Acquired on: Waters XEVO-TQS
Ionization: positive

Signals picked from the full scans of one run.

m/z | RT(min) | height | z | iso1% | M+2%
286.819 | 6.79 | 2.9e6 | - | - | -
258.671 | 6.81 | 5.9e6 | - | - | -
167.144 | 6.81 | 3.7e6 | - | - | -
239.000 | 6.81 | 3.2e6 | - | - | -
258.734 | 6.83 | 6.3e6 | - | - | -
258.924 | 6.83 | 5.2e6 | - | - | -
258.798 | 6.83 | 4.6e6 | - | - | -
258.987 | 6.83 | 4.6e6 | - | - | -
259.051 | 6.83 | 4.2e6 | - | - | -
258.545 | 6.83 | 3.4e6 | - | - | -
273.156 | 6.83 | 3.1e6 | - | - | -
367.087 | 6.84 | 1.2e7 | - | - | -
367.023 | 6.84 | 1.1e7 | - | - | -
366.960 | 6.84 | 1.1e7 | - | - | -
361.963 | 6.84 | 9.9e6 | - | - | -
366.833 | 6.84 | 9.4e6 | - | - | -
367.150 | 6.84 | 8.2e6 | - | - | -
366.517 | 6.84 | 6.0e6 | - | - | -
111.735 | 6.84 | 4.5e6 | - | - | -
272.713 | 6.84 | 3.7e6 | - | - | -
279.292 | 6.84 | 3.4e6 | - | - | -
366.770 | 6.86 | 9.2e6 | - | - | -
362.026 | 6.86 | 8.8e6 | - | - | -
361.837 | 6.86 | 8.7e6 | - | - | -
361.900 | 6.86 | 8.4e6 | - | - | -
250.005 | 6.86 | 7.2e6 | - | - | -
249.626 | 6.86 | 6.5e6 | - | - | -
249.436 | 6.86 | 5.9e6 | - | - | -
250.132 | 6.86 | 5.0e6 | - | - | -
250.069 | 6.86 | 4.9e6 | - | - | -
215.153 | 6.86 | 4.8e6 | - | - | -
248.677 | 6.86 | 4.6e6 | - | - | -
249.499 | 6.86 | 4.5e6 | - | - | -
249.057 | 6.86 | 4.4e6 | - | - | -
251.334 | 6.86 | 3.1e6 | - | - | -
249.753 | 6.88 | 5.6e6 | - | - | -
157.656 | 6.90 | 1.0e7 | - | - | -
158.099 | 6.90 | 1.0e7 | - | - | -
157.909 | 6.90 | 1.0e7 | - | - | -
157.593 | 6.90 | 9.9e6 | - | - | -
157.846 | 6.90 | 9.4e6 | - | - | -
157.720 | 6.90 | 9.2e6 | - | - | -
157.973 | 6.90 | 9.2e6 | - | - | -
157.783 | 6.90 | 9.2e6 | - | - | -
158.226 | 6.90 | 9.2e6 | - | - | -
158.036 | 6.90 | 8.7e6 | - | - | -
249.816 | 6.90 | 7.2e6 | - | - | -
237.165 | 6.90 | 5.5e6 | - | - | -
250.512 | 6.90 | 5.5e6 | - | - | -
249.183 | 6.90 | 4.9e6 | - | - | -
227.867 | 6.90 | 4.7e6 | - | - | -
229.006 | 6.90 | 3.8e6 | - | - | -
266.894 | 6.90 | 3.2e6 | - | - | -
284.921 | 6.92 | 1.2e7 | - | - | -
284.795 | 6.92 | 1.1e7 | - | - | -
284.858 | 6.92 | 9.1e6 | - | - | -
158.289 | 6.92 | 8.5e6 | - | - | -
249.942 | 6.92 | 6.6e6 | - | - | -
250.322 | 6.92 | 6.6e6 | - | - | -
250.385 | 6.92 | 6.2e6 | - | - | -
249.689 | 6.92 | 5.8e6 | - | - | -
249.879 | 6.92 | 5.5e6 | - | - | -
250.259 | 6.92 | 5.2e6 | - | - | -
228.816 | 6.92 | 3.1e6 | - | - | -
271.132 | 6.94 | 1.6e7 | - | - | -
270.942 | 6.94 | 1.4e7 | - | - | -
270.689 | 6.94 | 1.1e7 | - | - | -
271.069 | 6.94 | 1.1e7 | - | - | -
271.322 | 6.94 | 1.1e7 | - | - | -
270.816 | 6.94 | 1.0e7 | - | - | -
271.385 | 6.94 | 9.3e6 | - | - | -
249.563 | 6.94 | 5.3e6 | - | - | -
81.563 | 6.94 | 4.7e6 | - | - | -
249.120 | 6.94 | 4.5e6 | - | - | -
272.587 | 6.94 | 3.6e6 | - | - | -
111.861 | 6.94 | 3.6e6 | - | - | -
270.752 | 6.95 | 1.3e7 | - | - | -
271.195 | 6.95 | 1.3e7 | - | - | -
271.005 | 6.95 | 1.1e7 | - | - | -
271.258 | 6.95 | 1.1e7 | - | - | -
270.879 | 6.95 | 9.9e6 | - | - | -
270.626 | 6.95 | 9.2e6 | - | - | -
270.563 | 6.95 | 8.4e6 | - | - | -
271.448 | 6.95 | 6.5e6 | - | - | -
130.900 | 6.95 | 5.4e6 | - | - | -
342.861 | 6.95 | 4.8e6 | - | - | -
250.448 | 6.95 | 4.2e6 | - | - | -
273.156 | 6.95 | 4.2e6 | - | - | -
90.039 | 6.95 | 4.0e6 | - | - | -
112.114 | 6.95 | 3.9e6 | - | - | -
300.987 | 6.97 | 1.2e7 | - | - | -
300.671 | 6.97 | 6.3e6 | - | - | -
199.466 | 6.97 | 3.9e6 | - | - | -
208.954 | 6.99 | 5.5e6 | - | - | -
273.346 | 6.99 | 5.3e6 | - | - | -
272.966 | 6.99 | 4.8e6 | - | - | -
897.272 | 6.99 | 4.5e6 | - | - | -
182.768 | 6.99 | 4.3e6 | - | - | -
208.891 | 7.01 | 5.5e6 | - | - | -
199.530 | 7.01 | 3.9e6 | - | - | -
229.069 | 7.01 | 3.7e6 | - | - | -
273.283 | 7.01 | 3.7e6 | - | - | -
897.145 | 7.03 | 5.0e6 | - | - | -
200.732 | 7.04 | 5.9e6 | - | - | -
250.701 | 7.04 | 5.5e6 | - | - | -
216.924 | 7.04 | 5.3e6 | - | - | -
236.406 | 7.04 | 4.9e6 | - | - | -
273.093 | 7.04 | 4.5e6 | - | - | -
272.713 | 7.04 | 4.5e6 | - | - | -
261.328 | 7.04 | 4.2e6 | - | - | -
239.000 | 7.04 | 4.1e6 | - | - | -
90.735 | 7.06 | 4.1e6 | - | - | -
251.144 | 7.06 | 4.1e6 | - | - | -
279.481 | 7.08 | 6.5e6 | - | - | -
255.129 | 7.08 | 5.7e6 | - | - | -
279.418 | 7.08 | 5.7e6 | - | - | -
208.828 | 7.08 | 5.2e6 | - | - | -
254.686 | 7.08 | 5.0e6 | - | - | -
272.777 | 7.08 | 4.6e6 | - | - | -
130.711 | 7.08 | 3.8e6 | - | - | -
199.909 | 7.10 | 1.1e7 | - | - | -
896.450 | 7.10 | 1.0e7 | - | - | -
200.036 | 7.10 | 9.5e6 | - | - | -
200.162 | 7.10 | 8.7e6 | - | - | -
199.846 | 7.10 | 8.3e6 | - | - | -
199.783 | 7.10 | 7.5e6 | - | - | -
200.099 | 7.10 | 6.8e6 | - | - | -
200.479 | 7.10 | 6.6e6 | - | - | -
200.289 | 7.10 | 6.1e6 | - | - | -
141.464 | 7.10 | 5.9e6 | - | - | -
201.048 | 7.10 | 5.8e6 | - | - | -
200.542 | 7.10 | 5.7e6 | - | - | -
199.593 | 7.10 | 5.6e6 | - | - | -
208.765 | 7.10 | 5.5e6 | - | - | -
278.469 | 7.10 | 5.1e6 | - | - | -
250.638 | 7.10 | 5.0e6 | - | - | -
114.012 | 7.10 | 5.0e6 | - | - | -
186.626 | 7.10 | 4.7e6 | - | - | -
125.650 | 7.10 | 4.7e6 | - | - | -
208.701 | 7.10 | 4.6e6 | - | - | -
896.576 | 7.10 | 4.3e6 | - | - | -
238.620 | 7.10 | 4.2e6 | - | - | -
143.994 | 7.10 | 3.6e6 | - | - | -
200.921 | 7.12 | 7.2e6 | - | - | -
896.639 | 7.12 | 5.1e6 | - | - | -
130.774 | 7.12 | 4.9e6 | - | - | -
208.638 | 7.12 | 4.7e6 | - | - | -
272.903 | 7.12 | 4.6e6 | - | - | -
343.114 | 7.14 | 7.5e7 | - | - | -
343.050 | 7.14 | 7.3e7 | - | - | -
342.987 | 7.14 | 7.2e7 | - | - | -
342.924 | 7.14 | 6.8e7 | - | - | -
343.177 | 7.14 | 6.8e7 | - | - | -
342.861 | 7.14 | 6.7e7 | - | - | -
342.797 | 7.14 | 6.6e7 | - | - | -
343.240 | 7.14 | 6.5e7 | - | - | -
343.303 | 7.14 | 5.9e7 | - | - | -
342.734 | 7.14 | 5.5e7 | - | - | -
343.367 | 7.14 | 5.4e7 | - | - | -
342.671 | 7.14 | 5.1e7 | - | - | -
343.430 | 7.14 | 4.0e7 | - | - | -
343.493 | 7.14 | 3.9e7 | - | - | -
240.075 | 7.14 | 3.0e7 | - | - | -
240.012 | 7.14 | 3.0e7 | - | - | -
343.556 | 7.14 | 2.3e7 | - | - | -
343.683 | 7.14 | 1.5e7 | - | - | -
125.903 | 7.14 | 5.9e6 | - | - | -
896.386 | 7.15 | 8.1e6 | - | - | -
254.813 | 7.15 | 7.6e6 | - | - | -
254.560 | 7.15 | 4.7e6 | - | - | -
254.623 | 7.17 | 4.9e6 | - | - | -
238.936 | 7.17 | 4.8e6 | - | - | -
156.644 | 7.17 | 4.7e6 | - | - | -
213.951 | 7.19 | 1.6e7 | - | - | -
171.445 | 7.19 | 1.3e7 | - | - | -
172.711 | 7.19 | 1.3e7 | - | - | -
214.394 | 7.19 | 1.1e7 | - | - | -
171.382 | 7.19 | 1.0e7 | - | - | -
214.457 | 7.19 | 9.6e6 | - | - | -
214.521 | 7.19 | 8.5e6 | - | - | -
186.942 | 7.19 | 6.5e6 | - | - | -
200.668 | 7.19 | 5.9e6 | - | - | -
217.241 | 7.19 | 5.3e6 | - | - | -
138.934 | 7.19 | 4.4e6 | - | - | -
139.060 | 7.19 | 3.9e6 | - | - | -
298.900 | 7.21 | 1.3e7 | - | - | -
311.108 | 7.21 | 1.3e7 | - | - | -
298.837 | 7.21 | 1.2e7 | - | - | -
310.981 | 7.21 | 1.0e7 | - | - | -
896.197 | 7.21 | 9.5e6 | - | - | -
298.647 | 7.21 | 9.4e6 | - | - | -
228.942 | 7.21 | 7.9e6 | - | - | -
236.596 | 7.21 | 7.5e6 | - | - | -
171.129 | 7.21 | 7.4e6 | - | - | -
171.066 | 7.21 | 5.7e6 | - | - | -
183.147 | 7.21 | 5.2e6 | - | - | -
896.323 | 7.21 | 4.7e6 | - | - | -
228.753 | 7.23 | 8.5e6 | - | - | -
215.216 | 7.23 | 7.3e6 | - | - | -
229.006 | 7.23 | 7.1e6 | - | - | -
